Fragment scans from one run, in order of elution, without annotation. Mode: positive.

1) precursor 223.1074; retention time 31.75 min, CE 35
166.0109 [56.2]
177.0237 [100.0]
205.0116 [46.1]

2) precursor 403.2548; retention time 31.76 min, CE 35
175.1939 [2.2]
184.9619 [9.7]
201.0639 [15.7]
215.1921 [3.0]
219.0630 [37.4]
226.8443 [2.8]
231.0679 [3.6]
239.1239 [11.2]
244.1625 [15.3]
247.0302 [4.3]
254.1541 [4.4]
255.1680 [3.3]
255.8513 [2.7]
272.3365 [13.3]
284.0244 [100.0]
286.2393 [10.3]
290.3105 [5.8]
300.2371 [4.4]
328.0450 [5.4]
338.9285 [2.3]
351.1980 [3.3]
357.0500 [2.9]
360.2156 [3.3]
379.7350 [2.7]
385.3086 [94.9]
386.2412 [3.8]
388.0458 [2.7]
393.8354 [19.3]

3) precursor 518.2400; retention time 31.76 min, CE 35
213.1137 [4.3]
344.2929 [100.0]
369.2542 [2.5]
387.1954 [4.0]
436.9382 [2.3]
482.3017 [5.0]
500.1843 [33.5]
508.7452 [2.4]

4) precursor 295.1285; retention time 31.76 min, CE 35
182.0840 [16.0]
277.1013 [100.0]
278.0684 [3.0]

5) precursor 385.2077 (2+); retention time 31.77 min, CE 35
185.1202 [6.7]
213.1025 [31.2]
235.1814 [5.4]
270.4024 [2.0]
271.9663 [2.8]
306.7523 [2.1]
310.0750 [2.2]
332.7254 [8.9]
335.7241 [4.4]
362.6682 [2.3]
366.9532 [2.9]
369.0069 [3.3]
376.1222 [45.1]
377.2405 [2.4]
400.5636 [2.4]
451.9459 [3.0]
452.6310 [3.3]
456.3315 [3.2]
460.2905 [2.8]
492.3736 [5.2]
507.1913 [3.0]
535.3242 [14.7]
538.7875 [2.3]
539.4338 [14.0]
540.4402 [2.3]
557.4224 [100.0]
600.1393 [2.5]
664.4153 [25.3]

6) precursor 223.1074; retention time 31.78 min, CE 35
166.0800 [60.5]
177.0970 [100.0]
204.9433 [48.8]

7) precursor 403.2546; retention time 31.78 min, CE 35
185.0443 [12.0]
200.9799 [4.6]
219.1454 [41.1]
227.2088 [2.6]
239.1430 [14.1]
244.2151 [5.5]
272.1730 [3.1]
284.1589 [100.0]
286.2158 [2.3]
328.3257 [4.0]
339.2400 [2.8]
367.1996 [2.8]
385.2167 [77.7]
391.1307 [2.6]
394.2050 [6.1]

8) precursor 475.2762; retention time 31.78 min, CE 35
199.1427 [2.1]
213.1465 [5.8]
227.0271 [12.6]
230.2486 [7.6]
231.1653 [28.6]
248.0731 [12.2]
249.1352 [35.0]
328.2300 [2.5]
355.2112 [13.3]
356.2213 [36.3]
456.3158 [29.3]
457.2913 [100.0]

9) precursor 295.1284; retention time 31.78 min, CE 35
85.9742 [2.7]
182.0841 [19.7]
249.1763 [2.7]
277.0845 [100.0]

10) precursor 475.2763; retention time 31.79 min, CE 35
199.0574 [3.1]
213.1501 [7.9]
227.1244 [13.4]
230.1146 [6.8]
231.0609 [36.0]
248.0841 [20.8]
249.1301 [32.8]
328.1951 [3.5]
355.2502 [19.6]
356.1725 [35.3]
456.2785 [49.7]
457.2965 [100.0]

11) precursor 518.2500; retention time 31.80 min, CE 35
213.1021 [3.6]
344.2075 [100.0]
369.1760 [2.1]
387.1430 [2.7]
482.2892 [3.6]
500.2680 [38.2]
509.6859 [2.2]

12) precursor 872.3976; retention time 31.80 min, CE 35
258.1647 [3.1]
358.2828 [31.6]
370.0928 [4.8]
387.3051 [2.5]
468.3262 [5.8]
480.3282 [3.2]
486.3336 [5.9]
497.2479 [26.8]
498.2919 [13.9]
515.3067 [43.8]
579.1786 [3.3]
595.1617 [15.3]
597.3864 [7.3]
611.7081 [3.3]
614.7841 [2.9]
615.5723 [2.5]
643.3824 [2.8]
644.4796 [2.6]
680.2130 [12.3]
690.2262 [4.7]
708.1160 [37.4]
725.4854 [34.2]
742.3907 [3.1]
836.2946 [3.9]
837.4161 [4.2]
854.3567 [100.0]
855.4024 [22.3]
863.2232 [3.4]

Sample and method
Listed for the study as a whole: food metagenome, blank sample
MS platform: LTQ-FT (Thermo Fisher Scientific)
This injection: organism: food metagenome; food: Natto
Dataset: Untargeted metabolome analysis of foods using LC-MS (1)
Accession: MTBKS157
